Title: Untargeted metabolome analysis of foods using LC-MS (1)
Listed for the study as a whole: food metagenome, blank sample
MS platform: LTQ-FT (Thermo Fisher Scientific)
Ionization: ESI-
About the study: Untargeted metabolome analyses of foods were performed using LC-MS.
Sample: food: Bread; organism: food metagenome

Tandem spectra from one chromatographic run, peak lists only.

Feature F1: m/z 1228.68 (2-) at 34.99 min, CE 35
	468.28 : 38%
	923.52 : 93%
	924.51 : 38%
	969.86 : 81%
	1058.35 : 43%
	1102.83 : 36%
	1150.77 : 35%
	1163.39 : 31%
	1207.89 : 85%
	1208.68 : 44%
	1211.43 : 100%
	1212.24 : 37%
	1515.71 : 58%
	1516.71 : 39%
	1874.97 : 34%
	1970.99 : 90%
	1971.98 : 93%
	1972.91 : 45%

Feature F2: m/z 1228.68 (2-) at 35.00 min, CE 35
	468.33 : 30%
	923.47 : 40%
	924.61 : 33%
	970.00 : 43%
	1058.52 : 19%
	1102.75 : 47%
	1151.25 : 24%
	1163.83 : 22%
	1208.37 : 90%
	1211.89 : 70%
	1212.62 : 24%
	1515.75 : 23%
	1516.75 : 44%
	1517.74 : 21%
	1875.04 : 34%
	1970.91 : 25%
	1971.93 : 100%
	1972.97 : 53%

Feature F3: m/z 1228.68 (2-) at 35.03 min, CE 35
	468.27 : 35%
	923.52 : 87%
	924.59 : 33%
	969.79 : 72%
	1058.39 : 44%
	1102.31 : 57%
	1106.80 : 37%
	1163.45 : 50%
	1207.99 : 91%
	1211.42 : 74%
	1212.22 : 92%
	1515.77 : 63%
	1516.78 : 40%
	1873.98 : 42%
	1874.95 : 38%
	1970.89 : 100%
	1971.95 : 93%
	1972.98 : 44%

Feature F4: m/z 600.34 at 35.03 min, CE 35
	295.30 : 3%
	313.27 : 19%
	314.40 : 3%
	384.38 : 2%
	385.40 : 4%
	386.41 : 2%
	424.33 : 10%
	425.40 : 4%
	436.37 : 4%
	437.34 : 1%
	455.40 : 2%
	552.31 : 12%
	553.43 : 5%
	564.31 : 1%
	570.39 : 100%
	571.40 : 30%
	582.36 : 21%
	583.43 : 7%

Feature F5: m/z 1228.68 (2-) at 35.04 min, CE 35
	468.27 : 25%
	923.50 : 60%
	924.50 : 45%
	969.87 : 57%
	1058.74 : 46%
	1102.47 : 35%
	1103.38 : 23%
	1151.40 : 31%
	1164.29 : 24%
	1208.36 : 94%
	1211.92 : 83%
	1212.74 : 28%
	1515.94 : 33%
	1516.76 : 41%
	1874.94 : 40%
	1970.95 : 32%
	1971.96 : 100%
	1973.05 : 60%

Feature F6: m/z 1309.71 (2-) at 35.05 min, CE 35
	979.22 : 2%
	1220.04 : 1%
	1223.54 : 1%
	1228.70 : 100%
	1229.32 : 23%
	1241.08 : 2%
	1249.89 : 12%
	1255.48 : 4%
	1256.28 : 2%
	1261.68 : 3%
	1264.75 : 46%
	1267.86 : 2%
	1270.62 : 4%
	1279.94 : 5%
	1282.98 : 3%
	1291.76 : 4%
	1970.87 : 2%
	1997.18 : 1%

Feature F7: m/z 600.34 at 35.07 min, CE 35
	200.12 : 2%
	295.26 : 3%
	313.27 : 19%
	384.34 : 1%
	385.35 : 2%
	386.36 : 1%
	424.34 : 10%
	436.40 : 1%
	455.46 : 1%
	526.36 : 2%
	552.33 : 11%
	555.47 : 2%
	556.55 : 2%
	570.39 : 100%
	571.46 : 4%
	582.31 : 18%

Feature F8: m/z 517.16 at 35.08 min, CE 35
	160.07 : 10%
	175.04 : 100%
	178.05 : 5%
	193.08 : 60%
	235.18 : 4%
	265.21 : 4%
	295.35 : 3%
	323.57 : 4%
	337.24 : 47%
	341.22 : 4%
	443.34 : 4%
	460.10 : 4%
	471.20 : 8%
	472.61 : 9%
	480.69 : 3%
	485.47 : 3%
	499.04 : 5%
	508.07 : 4%

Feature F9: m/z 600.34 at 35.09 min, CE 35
	295.28 : 3%
	313.25 : 16%
	314.39 : 2%
	384.34 : 2%
	385.36 : 3%
	386.48 : 2%
	416.51 : 1%
	424.39 : 12%
	425.35 : 2%
	436.22 : 4%
	552.39 : 14%
	553.36 : 4%
	565.57 : 2%
	569.08 : 2%
	570.39 : 100%
	571.42 : 35%
	582.35 : 20%
	583.43 : 6%

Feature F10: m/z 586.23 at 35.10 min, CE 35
	454.29 : 6%
	471.27 : 38%
	550.22 : 6%
	551.15 : 3%
	568.15 : 100%

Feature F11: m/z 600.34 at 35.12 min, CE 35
	200.06 : 1%
	295.35 : 2%
	313.26 : 15%
	384.23 : 2%
	385.40 : 3%
	416.19 : 1%
	424.33 : 13%
	436.29 : 1%
	455.26 : 1%
	552.41 : 10%
	555.56 : 2%
	556.43 : 2%
	564.12 : 2%
	570.41 : 100%
	571.46 : 4%
	582.37 : 17%

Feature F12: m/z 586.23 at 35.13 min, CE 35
	454.26 : 4%
	471.24 : 42%
	550.19 : 6%
	551.19 : 4%
	568.20 : 100%

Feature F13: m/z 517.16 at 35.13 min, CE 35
	160.06 : 10%
	175.03 : 100%
	177.77 : 3%
	193.08 : 62%
	217.06 : 5%
	235.41 : 6%
	263.40 : 4%
	265.19 : 11%
	318.30 : 3%
	337.18 : 100%
	341.37 : 7%
	397.22 : 3%
	412.32 : 3%
	427.20 : 3%
	470.97 : 19%
	472.33 : 5%
	481.13 : 14%
	499.34 : 11%

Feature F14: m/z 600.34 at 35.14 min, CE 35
	200.20 : 2%
	207.06 : 2%
	295.31 : 3%
	313.37 : 18%
	314.22 : 2%
	384.26 : 3%
	385.62 : 3%
	416.21 : 3%
	424.23 : 18%
	425.26 : 4%
	436.42 : 3%
	552.38 : 18%
	553.27 : 5%
	557.36 : 2%
	570.37 : 100%
	571.50 : 43%
	582.35 : 25%
	583.35 : 10%

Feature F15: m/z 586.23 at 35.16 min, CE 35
	454.22 : 5%
	471.23 : 33%
	550.11 : 4%
	551.33 : 3%
	568.22 : 100%

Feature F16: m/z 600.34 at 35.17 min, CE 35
	200.20 : 2%
	295.29 : 3%
	313.31 : 11%
	416.16 : 2%
	420.15 : 1%
	424.29 : 12%
	436.45 : 3%
	464.04 : 2%
	511.35 : 2%
	512.35 : 2%
	526.44 : 2%
	552.38 : 5%
	555.38 : 10%
	556.55 : 1%
	564.31 : 1%
	570.49 : 100%
	571.48 : 6%
	582.44 : 16%

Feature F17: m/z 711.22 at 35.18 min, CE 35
	533.35 : 39%
	620.54 : 51%
	621.34 : 40%
	648.26 : 55%
	649.43 : 24%
	652.50 : 37%
	664.50 : 28%
	666.30 : 100%
	667.34 : 44%
	674.51 : 55%
	679.69 : 36%
	680.48 : 28%
	681.24 : 50%
	688.37 : 73%
	692.33 : 26%
	695.88 : 39%
	696.77 : 58%
	701.54 : 70%

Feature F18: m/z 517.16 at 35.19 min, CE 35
	159.94 : 26%
	171.11 : 9%
	174.99 : 51%
	193.01 : 53%
	265.04 : 8%
	309.30 : 5%
	336.97 : 100%
	355.26 : 14%
	359.68 : 8%
	405.26 : 8%
	442.92 : 11%
	449.06 : 4%
	454.63 : 7%
	455.38 : 6%
	471.14 : 21%
	473.36 : 23%
	480.89 : 7%
	499.03 : 16%

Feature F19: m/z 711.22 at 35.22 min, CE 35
	257.17 : 34%
	504.44 : 66%
	559.40 : 24%
	602.49 : 24%
	622.49 : 27%
	648.45 : 32%
	665.09 : 50%
	666.42 : 100%
	667.33 : 95%
	679.47 : 43%
	680.66 : 24%
	687.03 : 25%
	688.26 : 50%
	689.12 : 32%
	692.57 : 66%
	695.25 : 25%
	696.51 : 64%
	701.42 : 60%

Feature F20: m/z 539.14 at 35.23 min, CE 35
	160.83 : 16%
	221.09 : 10%
	263.18 : 5%
	281.12 : 4%
	293.20 : 4%
	340.65 : 10%
	341.26 : 11%
	378.22 : 6%
	383.30 : 10%
	417.15 : 8%
	419.24 : 9%
	423.43 : 6%
	425.02 : 37%
	436.57 : 6%
	442.73 : 17%
	492.69 : 7%
	503.16 : 100%
	506.37 : 10%

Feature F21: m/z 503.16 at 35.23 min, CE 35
	179.03 : 82%
	275.12 : 18%
	289.08 : 21%
	323.03 : 22%
	341.17 : 48%
	345.12 : 34%
	355.18 : 21%
	371.36 : 20%
	387.99 : 43%
	410.70 : 17%
	412.68 : 25%
	457.17 : 68%
	459.04 : 56%
	465.34 : 33%
	467.32 : 51%
	469.35 : 18%
	472.43 : 40%
	484.75 : 100%

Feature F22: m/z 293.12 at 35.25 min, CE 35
	84.93 : 1%
	88.90 : 3%
	100.81 : 7%
	113.05 : 6%
	119.00 : 5%
	127.97 : 9%
	130.95 : 100%
	143.06 : 2%
	173.03 : 6%
	178.95 : 1%
	203.01 : 2%
	247.06 : 3%
	265.00 : 1%
	275.13 : 8%

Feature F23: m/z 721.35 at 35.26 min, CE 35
	385.42 : 1%
	540.46 : 1%
	639.03 : 2%
	659.32 : 2%
	677.36 : 100%
	678.35 : 2%
	679.30 : 2%
	685.32 : 2%
	698.55 : 2%
	699.78 : 3%
	703.48 : 6%
	705.69 : 1%
	706.67 : 1%

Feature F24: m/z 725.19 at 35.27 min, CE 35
	353.10 : 42%
	383.27 : 57%
	413.21 : 12%
	425.27 : 12%
	443.21 : 100%
	473.17 : 66%
	484.99 : 13%
	527.26 : 23%
	635.22 : 45%
	665.29 : 27%
	672.95 : 9%
	679.38 : 18%
	680.58 : 8%
	688.69 : 11%
	701.39 : 9%
	707.34 : 28%
	710.39 : 28%
	716.53 : 8%

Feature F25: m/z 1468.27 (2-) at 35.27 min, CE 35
	1189.62 : 28%
	1241.95 : 78%
	1311.81 : 100%
	1314.74 : 29%
	1350.33 : 39%
	1357.22 : 43%
	1362.22 : 74%
	1409.19 : 30%
	1415.57 : 76%
	1423.52 : 39%
	1446.82 : 57%
	1450.52 : 62%
	1451.18 : 37%
	1789.21 : 80%
	1865.48 : 43%
	1947.41 : 28%
	1962.63 : 34%
	1998.15 : 31%

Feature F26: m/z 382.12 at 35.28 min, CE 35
	157.87 : 1%
	193.11 : 1%
	222.09 : 1%
	240.14 : 1%
	263.40 : 2%
	294.04 : 4%
	315.62 : 2%
	337.12 : 2%
	338.21 : 100%
	340.11 : 2%
	343.06 : 1%
	347.26 : 2%
	348.09 : 3%
	348.95 : 3%
	354.23 : 2%
	366.22 : 3%

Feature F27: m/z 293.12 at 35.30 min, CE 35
	84.94 : 2%
	88.93 : 2%
	100.81 : 3%
	113.01 : 6%
	118.89 : 3%
	127.03 : 2%
	128.00 : 11%
	130.95 : 100%
	161.19 : 1%
	173.11 : 5%
	178.94 : 2%
	203.09 : 5%
	247.04 : 4%
	248.81 : 1%
	257.02 : 1%
	258.21 : 2%
	262.69 : 1%
	275.10 : 14%

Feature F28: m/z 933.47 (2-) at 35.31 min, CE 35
	456.33 : 28%
	457.40 : 4%
	673.84 : 2%
	674.46 : 3%
	682.80 : 1%
	776.45 : 2%
	818.28 : 2%
	852.89 : 2%
	856.00 : 2%
	860.20 : 1%
	902.63 : 6%
	903.61 : 1%
	911.38 : 83%
	912.11 : 100%
	1348.64 : 53%
	1349.59 : 26%
	1350.69 : 6%
	1367.59 : 1%

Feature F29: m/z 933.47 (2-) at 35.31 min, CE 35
	456.30 : 27%
	457.49 : 5%
	776.60 : 2%
	852.00 : 2%
	856.45 : 1%
	864.71 : 1%
	875.41 : 1%
	895.89 : 3%
	902.54 : 8%
	903.51 : 2%
	911.49 : 100%
	912.14 : 41%
	912.81 : 1%
	915.66 : 1%
	918.27 : 2%
	1348.59 : 40%
	1349.69 : 15%
	1366.17 : 1%

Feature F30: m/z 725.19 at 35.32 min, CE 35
	337.04 : 5%
	353.15 : 33%
	383.20 : 28%
	413.20 : 14%
	437.25 : 6%
	443.14 : 100%
	444.32 : 6%
	453.29 : 5%
	473.17 : 68%
	527.17 : 7%
	635.26 : 29%
	688.53 : 6%
	695.49 : 24%
	701.26 : 7%
	703.68 : 8%
	706.94 : 12%
	707.60 : 10%
	710.40 : 23%

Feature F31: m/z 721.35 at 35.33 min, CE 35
	496.35 : 2%
	559.25 : 1%
	565.46 : 2%
	582.81 : 1%
	591.92 : 2%
	593.96 : 1%
	601.38 : 1%
	640.57 : 4%
	641.35 : 1%
	643.19 : 1%
	659.54 : 2%
	661.23 : 2%
	675.21 : 2%
	677.39 : 100%
	678.52 : 3%
	699.02 : 3%
	703.48 : 3%
	712.20 : 2%

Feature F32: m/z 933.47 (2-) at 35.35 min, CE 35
	456.37 : 23%
	457.32 : 5%
	482.28 : 2%
	674.20 : 2%
	843.13 : 1%
	866.09 : 2%
	902.62 : 9%
	911.45 : 76%
	912.06 : 100%
	913.21 : 1%
	915.47 : 1%
	924.69 : 2%
	1065.57 : 1%
	1348.53 : 37%
	1349.58 : 27%
	1350.67 : 8%
	1366.48 : 1%

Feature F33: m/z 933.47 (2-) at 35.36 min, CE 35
	456.36 : 16%
	457.28 : 2%
	902.83 : 2%
	911.66 : 100%
	915.52 : 2%
	1348.59 : 33%
	1349.62 : 12%

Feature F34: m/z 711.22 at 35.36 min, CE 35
	280.58 : 22%
	422.38 : 22%
	547.92 : 22%
	596.30 : 20%
	618.84 : 22%
	630.38 : 23%
	647.14 : 17%
	656.88 : 26%
	665.20 : 100%
	678.98 : 29%
	681.32 : 24%
	682.48 : 17%
	687.30 : 19%
	688.51 : 26%
	689.83 : 33%
	692.36 : 25%
	693.50 : 17%
	701.45 : 88%

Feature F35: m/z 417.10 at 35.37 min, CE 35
	153.05 : 1%
	166.98 : 9%
	209.28 : 2%
	227.05 : 40%
	231.10 : 5%
	241.19 : 8%
	249.03 : 71%
	254.99 : 6%
	267.17 : 39%
	309.17 : 2%
	327.09 : 1%
	341.23 : 2%
	355.25 : 4%
	357.10 : 10%
	373.25 : 2%
	385.22 : 48%
	399.25 : 100%

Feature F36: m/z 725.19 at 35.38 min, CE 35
	353.08 : 46%
	383.18 : 33%
	413.18 : 6%
	441.01 : 4%
	443.16 : 100%
	473.12 : 98%
	503.23 : 9%
	527.23 : 19%
	599.51 : 6%
	616.68 : 4%
	635.27 : 30%
	665.39 : 10%
	687.39 : 4%
	688.78 : 3%
	694.56 : 4%
	702.87 : 7%
	707.33 : 7%
	710.65 : 4%

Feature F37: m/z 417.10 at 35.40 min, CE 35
	153.08 : 2%
	166.97 : 10%
	227.05 : 42%
	231.10 : 6%
	241.15 : 9%
	249.15 : 63%
	255.09 : 10%
	267.11 : 37%
	269.14 : 2%
	309.11 : 1%
	327.29 : 1%
	341.13 : 1%
	355.24 : 2%
	357.21 : 7%
	373.31 : 1%
	385.14 : 42%
	398.10 : 1%
	399.18 : 100%

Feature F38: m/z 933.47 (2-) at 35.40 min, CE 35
	319.14 : 1%
	456.34 : 20%
	457.41 : 5%
	771.38 : 1%
	804.73 : 1%
	840.05 : 1%
	843.03 : 1%
	851.47 : 2%
	902.61 : 5%
	909.63 : 3%
	911.48 : 100%
	912.16 : 40%
	915.26 : 2%
	916.35 : 2%
	918.03 : 2%
	1023.33 : 2%
	1348.62 : 43%
	1349.60 : 16%

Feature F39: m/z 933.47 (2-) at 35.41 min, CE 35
	456.38 : 19%
	457.40 : 2%
	776.11 : 2%
	852.67 : 1%
	902.40 : 3%
	903.14 : 1%
	911.73 : 100%
	912.61 : 14%
	915.49 : 3%
	916.76 : 2%
	1348.58 : 25%
	1349.56 : 18%
	1350.62 : 5%

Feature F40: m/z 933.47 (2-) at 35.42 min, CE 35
	456.38 : 11%
	457.41 : 5%
	674.15 : 2%
	765.39 : 2%
	776.62 : 2%
	796.96 : 1%
	844.40 : 2%
	853.40 : 1%
	854.58 : 2%
	856.34 : 2%
	871.01 : 1%
	903.27 : 2%
	912.15 : 100%
	913.13 : 6%
	916.43 : 2%
	1348.79 : 13%
	1349.67 : 16%
	1350.70 : 8%

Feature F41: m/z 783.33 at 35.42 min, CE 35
	565.50 : 1%
	685.56 : 1%
	695.38 : 28%
	721.34 : 2%
	723.13 : 1%
	739.34 : 100%
	760.74 : 1%
	761.67 : 1%
	765.47 : 2%

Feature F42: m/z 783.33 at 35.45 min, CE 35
	695.42 : 14%
	721.44 : 3%
	738.74 : 1%
	739.43 : 100%
	765.40 : 3%
	773.81 : 1%

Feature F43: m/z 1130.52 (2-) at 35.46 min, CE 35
	711.00 : 9%
	1041.90 : 10%
	1051.27 : 48%
	1057.97 : 9%
	1063.81 : 11%
	1072.80 : 45%
	1073.61 : 50%
	1077.59 : 17%
	1086.33 : 21%
	1087.15 : 11%
	1090.60 : 22%
	1094.03 : 12%
	1099.71 : 87%
	1108.55 : 100%
	1109.19 : 67%
	1112.79 : 25%
	1115.77 : 17%
	1466.78 : 8%

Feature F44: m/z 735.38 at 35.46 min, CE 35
	573.42 : 37%
	578.34 : 1%
	579.44 : 2%
	615.48 : 9%
	645.33 : 100%
	646.02 : 2%
	657.32 : 4%
	661.29 : 1%
	675.33 : 12%
	680.91 : 2%
	687.33 : 2%
	689.27 : 2%
	713.32 : 2%
	717.32 : 9%
	718.34 : 2%
	720.64 : 3%

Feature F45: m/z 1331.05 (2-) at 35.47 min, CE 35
	1250.21 : 8%
	1266.87 : 7%
	1276.93 : 25%
	1280.95 : 15%
	1282.13 : 73%
	1282.98 : 24%
	1288.27 : 8%
	1289.19 : 7%
	1292.07 : 41%
	1297.07 : 43%
	1298.09 : 58%
	1299.13 : 70%
	1304.85 : 13%
	1309.04 : 22%
	1314.05 : 100%
	1850.47 : 38%
	1947.53 : 8%
	1974.85 : 8%

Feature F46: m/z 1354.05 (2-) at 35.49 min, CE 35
	727.51 : 17%
	917.09 : 23%
	993.46 : 24%
	1204.03 : 62%
	1246.03 : 30%
	1250.64 : 29%
	1264.32 : 28%
	1271.67 : 19%
	1273.09 : 74%
	1291.63 : 21%
	1309.79 : 100%
	1310.91 : 35%
	1323.70 : 36%
	1326.99 : 15%
	1335.47 : 72%
	1431.68 : 49%
	1451.71 : 50%
	1963.65 : 15%

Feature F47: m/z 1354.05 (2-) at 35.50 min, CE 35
	519.29 : 31%
	1101.22 : 16%
	1213.75 : 11%
	1242.41 : 13%
	1261.33 : 9%
	1272.90 : 17%
	1293.05 : 21%
	1300.23 : 11%
	1302.34 : 20%
	1310.54 : 54%
	1318.70 : 24%
	1323.65 : 40%
	1324.79 : 27%
	1327.58 : 14%
	1328.24 : 15%
	1336.57 : 100%
	1337.38 : 24%
	1935.24 : 37%

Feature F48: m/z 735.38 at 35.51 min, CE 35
	529.91 : 1%
	543.36 : 2%
	573.38 : 28%
	585.39 : 2%
	615.46 : 8%
	645.38 : 100%
	657.50 : 3%
	666.52 : 1%
	669.41 : 2%
	671.10 : 2%
	675.41 : 6%
	682.17 : 1%
	687.05 : 1%
	690.64 : 1%
	699.44 : 2%
	705.47 : 1%
	717.26 : 14%
	725.91 : 2%

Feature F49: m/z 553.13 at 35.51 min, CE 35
	393.88 : 2%
	463.12 : 2%
	506.90 : 2%
	508.06 : 2%
	515.31 : 1%
	517.24 : 100%
	523.63 : 3%

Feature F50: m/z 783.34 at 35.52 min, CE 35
	565.49 : 2%
	621.18 : 1%
	695.41 : 18%
	702.19 : 3%
	705.82 : 2%
	721.41 : 2%
	739.35 : 100%
	747.18 : 2%
	752.50 : 4%
	764.41 : 1%
	765.56 : 2%
	766.35 : 1%

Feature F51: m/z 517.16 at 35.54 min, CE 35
	160.05 : 20%
	175.08 : 100%
	177.93 : 4%
	193.09 : 66%
	235.08 : 2%
	247.07 : 2%
	265.14 : 2%
	295.41 : 3%
	307.10 : 3%
	319.44 : 2%
	323.04 : 5%
	337.22 : 77%
	341.19 : 13%
	355.05 : 2%
	471.14 : 9%
	472.24 : 2%
	480.88 : 2%
	499.16 : 4%

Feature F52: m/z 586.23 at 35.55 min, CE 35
	454.19 : 6%
	470.69 : 8%
	471.30 : 29%
	550.13 : 3%
	551.20 : 3%
	568.17 : 100%

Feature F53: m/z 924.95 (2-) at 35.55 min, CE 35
	415.20 : 7%
	707.92 : 9%
	733.39 : 6%
	771.92 : 34%
	780.95 : 15%
	822.39 : 27%
	871.32 : 14%
	885.16 : 16%
	892.29 : 7%
	894.04 : 28%
	898.60 : 6%
	900.98 : 12%
	903.01 : 20%
	906.89 : 100%
	907.61 : 81%
	991.40 : 6%
	1009.43 : 14%
	1416.61 : 7%

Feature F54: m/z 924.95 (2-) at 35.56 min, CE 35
	699.13 : 10%
	707.89 : 4%
	771.90 : 11%
	772.54 : 8%
	781.21 : 14%
	790.07 : 4%
	822.46 : 15%
	823.57 : 4%
	871.64 : 17%
	885.58 : 4%
	893.99 : 8%
	894.70 : 9%
	898.44 : 6%
	901.31 : 8%
	903.30 : 9%
	907.23 : 100%
	908.07 : 25%
	1009.48 : 8%

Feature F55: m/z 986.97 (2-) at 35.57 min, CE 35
	808.61 : 23%
	817.52 : 20%
	857.86 : 28%
	858.56 : 87%
	859.46 : 21%
	866.20 : 22%
	957.24 : 100%
	958.14 : 13%
	963.15 : 42%
	963.98 : 16%
	966.16 : 17%
	969.26 : 50%
	970.00 : 39%
	971.90 : 10%
	978.08 : 58%
	1097.46 : 79%
	1098.51 : 36%
	1099.51 : 10%

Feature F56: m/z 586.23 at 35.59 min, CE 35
	400.30 : 1%
	454.37 : 4%
	469.37 : 1%
	470.63 : 7%
	471.28 : 33%
	550.07 : 5%
	551.20 : 3%
	568.21 : 100%

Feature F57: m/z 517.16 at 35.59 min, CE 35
	160.02 : 24%
	175.05 : 100%
	178.15 : 5%
	193.08 : 90%
	235.05 : 8%
	247.14 : 2%
	265.16 : 2%
	307.10 : 4%
	322.88 : 4%
	337.06 : 85%
	341.15 : 9%
	355.15 : 2%
	425.31 : 3%
	471.16 : 6%
	472.47 : 7%
	473.20 : 3%
	499.13 : 4%
	502.43 : 2%

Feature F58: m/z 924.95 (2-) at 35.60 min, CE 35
	698.96 : 10%
	707.97 : 9%
	771.92 : 24%
	781.03 : 23%
	822.56 : 28%
	871.55 : 31%
	880.49 : 7%
	885.07 : 17%
	894.00 : 15%
	894.61 : 10%
	898.31 : 8%
	901.02 : 19%
	903.30 : 12%
	906.94 : 100%
	907.67 : 86%
	1009.36 : 13%
	1398.43 : 7%
	1416.53 : 8%

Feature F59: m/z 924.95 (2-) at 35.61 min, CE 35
	699.06 : 5%
	708.01 : 4%
	772.07 : 21%
	780.94 : 6%
	822.44 : 14%
	823.52 : 5%
	871.66 : 13%
	885.19 : 7%
	892.46 : 4%
	894.33 : 22%
	898.28 : 4%
	901.25 : 10%
	902.95 : 4%
	903.56 : 8%
	907.24 : 100%
	907.98 : 21%
	916.02 : 4%
	1009.50 : 6%

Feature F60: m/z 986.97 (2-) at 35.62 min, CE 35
	808.69 : 28%
	857.75 : 64%
	858.48 : 83%
	859.40 : 37%
	866.25 : 30%
	871.23 : 15%
	956.85 : 45%
	957.56 : 58%
	963.12 : 40%
	964.17 : 12%
	966.08 : 29%
	969.33 : 87%
	970.02 : 34%
	970.68 : 14%
	978.12 : 58%
	1097.45 : 100%
	1098.51 : 49%
	1617.62 : 19%
